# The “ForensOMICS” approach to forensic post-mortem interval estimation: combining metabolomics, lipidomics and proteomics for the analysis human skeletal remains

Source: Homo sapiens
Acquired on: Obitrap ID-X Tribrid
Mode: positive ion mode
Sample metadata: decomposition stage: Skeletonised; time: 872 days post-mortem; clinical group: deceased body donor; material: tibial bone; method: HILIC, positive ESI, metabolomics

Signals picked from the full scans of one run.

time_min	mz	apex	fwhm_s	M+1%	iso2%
2.96	577.7424	1.7e5	2	-	-
2.96	843.0257	1.5e5	2	-	-
2.96	814.5737	1.4e5	2	-	-
2.96	455.3122	1.3e5	3	-	-
2.96	309.2050	1.1e5	12	-	-
2.96	880.1112	1.1e5	2	-	-
2.96	362.2320	1.1e5	3	-	-
2.96	155.0810	1.1e5	3	-	-
2.96	343.1605	1.1e5	4	-	-
2.96	616.9581	9.3e4	8	-	-
2.96	358.2581	8.5e4	9	-	-
2.96	973.5998	8.2e4	7	-	-
2.96	843.5815	8.2e4	6	-	-
2.96	425.3000	8.0e4	14	-	-
2.96	349.1828	7.9e4	16	-	-
2.96	511.3261	7.7e4	12	-	-
2.96	740.4618	7.7e4	8	-	-
2.96	636.4445	7.6e4	15	68	-
2.96	427.3155	7.6e4	3	-	-
2.96	411.2849	7.3e4	12	-	-
2.96	401.2616	7.3e4	11	-	-
2.96	160.0963	7.1e4	5	-	-
2.96	389.2566	6.9e4	14	-	-
2.96	784.4882	6.9e4	6	-	-
2.96	534.3864	6.3e4	4	-	-
2.96	321.2161	6.3e4	4	-	-
2.96	286.1752	6.2e4	4	-	-
2.96	778.5453	6.2e4	4	-	-
2.96	217.1047	6.0e4	8	-	-
2.96	305.1562	5.9e4	9	-	-
2.96	274.2731	5.8e4	7	-	-
2.96	700.5547	5.7e4	7	-	-
2.96	345.2304	5.5e4	4	-	-
2.96	656.5291	5.4e4	10	-	-
2.96	612.5026	4.9e4	5	-	-
2.96	367.2583	4.9e4	5	-	-
2.96	298.1849	4.9e4	3	-	-
2.96	524.7073	4.8e4	5	-	-
2.96	458.3468	4.7e4	11	-	-
2.96	612.4253	4.4e4	5	-	-
2.96	353.2424	4.4e4	7	-	-
2.97	316.2836	4.5e5	6	17	-
2.97	453.2950	1.4e5	6	-	-
2.97	497.3575	1.0e5	3	-	-
2.97	385.2195	9.8e4	14	-	-
2.97	228.1950	9.4e4	5	-	-
2.97	338.1951	7.4e4	7	-	-
2.97	304.1896	6.0e4	6	-	-
2.98	372.2739	4.3e5	4	25	-
2.98	381.2379	4.0e5	5	21	-
2.98	267.1695	2.4e5	7	-	-
2.98	222.1117	1.5e5	4	-	-
2.98	220.1324	8.6e4	3	-	-
2.98	170.0959	6.6e4	3	-	-
2.98	365.1426	5.7e4	4	-	-
2.98	583.4084	5.2e4	3	-	-
2.98	327.2155	4.2e4	2	-	-
2.99	242.1742	1.9e5	5	-	-
2.99	173.4612	1.3e5	2	-	-
2.99	291.1944	1.0e5	5	-	-
2.99	486.3413	7.6e4	10	-	-
2.99	313.1853	6.6e4	10	-	-
2.99	255.1581	5.5e4	4	-	-
2.99	315.2533	5.5e4	4	-	-
3.00	267.1306	3.0e5	5	-	-
3.00	149.0956	4.3e4	3	-	-
3.01	670.0875	1.4e5	10	67	-
3.02	229.1902	2.8e5	5	17	-
3.02	173.4588	2.6e5	3	-	-
3.02	216.1011	2.0e5	4	-	-
3.02	371.2534	1.4e5	3	-	-
3.02	197.1278	1.3e5	3	-	-
3.02	655.7463	1.3e5	6	-	-
3.02	237.1476	1.1e5	4	-	-
3.02	974.1018	1.0e5	4	-	-
3.02	214.1175	1.0e5	2	-	-
3.02	203.1828	8.3e4	7	-	-
3.02	513.3519	7.5e4	10	-	-
3.02	684.7626	7.3e4	8	-	-
3.02	350.2430	5.8e4	4	-	-
3.02	116.0701	5.5e4	13	-	-
3.02	143.0809	5.3e4	2	-	-
3.02	196.0962	4.9e4	3	-	-
3.02	272.2210	4.7e4	3	-	-
3.02	391.2589	4.6e4	8	-	-
3.03	167.0785	5.5e5	3	-	-
3.03	159.1122	3.5e5	4	-	-
3.03	273.2163	3.2e5	4	-	-
3.03	655.0778	2.0e5	6	-	-
3.03	225.1226	1.5e5	3	-	-
3.03	214.1220	1.3e5	4	-	-
3.03	294.2164	1.0e5	7	-	-
3.03	299.1703	5.0e4	3	-	-
3.03	244.1899	4.6e4	5	-	-
3.04	146.0936	5.5e4	2	-	-
3.04	182.0806	4.4e4	5	-	-
3.05	288.2524	1.1e5	6	-	-
3.05	300.2523	9.9e4	5	-	-
3.05	684.4278	7.2e4	11	-	-
3.05	685.0966	7.1e4	7	-	-
3.06	202.1795	5.2e5	6	-	-
3.06	239.1746	3.1e5	5	19	-
3.06	295.2258	2.6e5	9	-	-
3.06	371.3264	1.9e5	5	28	-
3.06	669.7531	1.5e5	7	-	-
3.06	248.1637	1.4e5	4	-	-
3.06	699.4386	9.0e4	3	-	-
3.06	363.2637	8.9e4	6	-	-
3.06	420.2211	7.8e4	4	-	-
3.06	387.2374	7.6e4	20	-	-
3.06	577.8670	6.4e4	5	-	-
3.06	754.4723	5.5e4	3	-	-
3.06	540.0938	5.5e4	4	-	-
3.06	924.1377	5.2e4	9	-	-
3.06	212.1638	4.5e4	6	-	-
3.06	301.1495	4.3e4	2	-	-
3.06	275.1745	4.2e4	9	-	-
3.07	703.5727	1.9e5	5	43	-
3.07	156.1126	1.1e5	4	-	-
3.07	225.1590	9.9e4	6	-	-
3.07	243.1695	8.8e4	5	-	-
3.07	173.0237	7.1e4	3	-	-
3.07	353.2428	6.9e4	6	-	-
3.07	397.2691	5.6e4	5	-	-
3.07	583.4088	5.3e4	4	-	-
3.07	732.4593	4.8e4	5	-	-
3.07	880.6120	4.7e4	3	-	-
3.08	133.0312	3.8e5	2	-	-
3.08	236.1637	2.3e5	5	17	-
3.08	260.2211	1.2e5	5	-	-
3.08	343.2585	9.4e4	7	-	-
3.08	340.2587	8.5e4	3	-	-
3.08	449.1997	5.9e4	8	-	-
3.08	301.2476	5.5e4	2	-	-
3.09	151.0418	1.7e5	5	-	-
3.09	158.0806	9.1e4	6	-	-
3.09	211.1072	8.4e4	5	-	-
3.09	251.1746	8.1e4	13	-	-
3.09	216.1951	5.6e4	5	-	-
3.09	355.1973	4.8e4	4	-	-
3.09	190.1067	4.6e4	7	-	-
3.10	173.4596	3.4e5	3	-	-
3.10	427.2176	1.1e5	6	-	-
3.10	193.0965	7.8e4	4	-	-
3.10	154.0970	6.5e4	3	-	-
3.10	122.0960	6.3e4	13	-	-
3.10	172.0962	6.1e4	7	-	-
3.10	296.2295	6.0e4	9	-	-
3.10	245.1488	4.9e4	13	-	-
3.11	133.0313	2.9e5	2	-	-
3.11	325.1860	1.3e5	5	-	-
3.11	300.1546	9.8e4	4	-	-
3.11	238.1794	9.3e4	5	-	-
3.11	130.0858	6.3e4	6	-	-
3.11	507.2411	4.0e5	4	23	-
3.11	136.1116	1.7e5	6	-	-
3.11	622.3627	1.3e5	6	35	-
3.11	362.2530	1.2e5	5	-	-
3.11	153.0654	1.0e5	4	-	-
3.11	710.4146	8.4e4	6	-	-
3.11	230.2108	7.2e4	6	-	-
3.11	197.0373	6.5e4	3	-	-
3.11	222.1151	5.9e4	3	-	-
3.11	270.1442	5.9e4	6	-	-
3.11	411.2847	5.7e4	7	-	-
3.11	173.0915	5.4e4	3	-	-
3.11	499.3729	5.1e4	8	-	-
3.11	348.2159	4.9e4	12	-	-
3.11	149.0704	4.8e4	15	-	-
3.12	161.0916	3.8e5	4	-	-
3.12	183.0734	3.0e5	4	-	-
3.12	180.1013	2.6e5	5	-	-
3.12	666.3889	1.2e5	6	-	-
3.12	385.2694	1.1e5	5	-	-
3.12	462.3053	9.5e4	5	-	-
3.12	265.1152	9.2e4	5	-	-
3.12	399.2231	7.0e4	3	-	-
3.12	240.1950	6.7e4	5	-	-
3.12	408.2514	6.4e4	7	-	-
3.12	288.1909	5.8e4	2	-	-
3.12	403.2183	5.6e4	2	-	-
3.12	369.2264	5.1e4	17	-	-
3.12	335.1677	4.9e4	7	-	-
3.12	421.2057	4.8e4	3	-	-
3.12	296.1596	4.8e4	6	-	-
3.12	314.2316	4.6e4	7	-	-
3.12	455.3109	4.6e4	3	-	-
3.12	356.2059	4.3e4	5	-	-
3.13	534.3105	3.1e5	4	21	-
3.13	241.1903	2.6e5	4	16	-
3.13	326.2317	2.5e5	5	18	-
3.13	578.3365	2.1e5	5	27	-
3.13	100.0753	1.8e5	4	-	-
3.13	210.1118	1.8e5	4	-	-
3.13	474.2898	9.4e4	7	-	-
3.13	529.2231	8.9e4	4	-	-
3.13	149.0626	8.7e4	5	-	-
3.13	110.0596	7.9e4	4	-	-
3.13	250.1430	7.6e4	6	-	-
3.13	284.1232	7.3e4	4	-	-
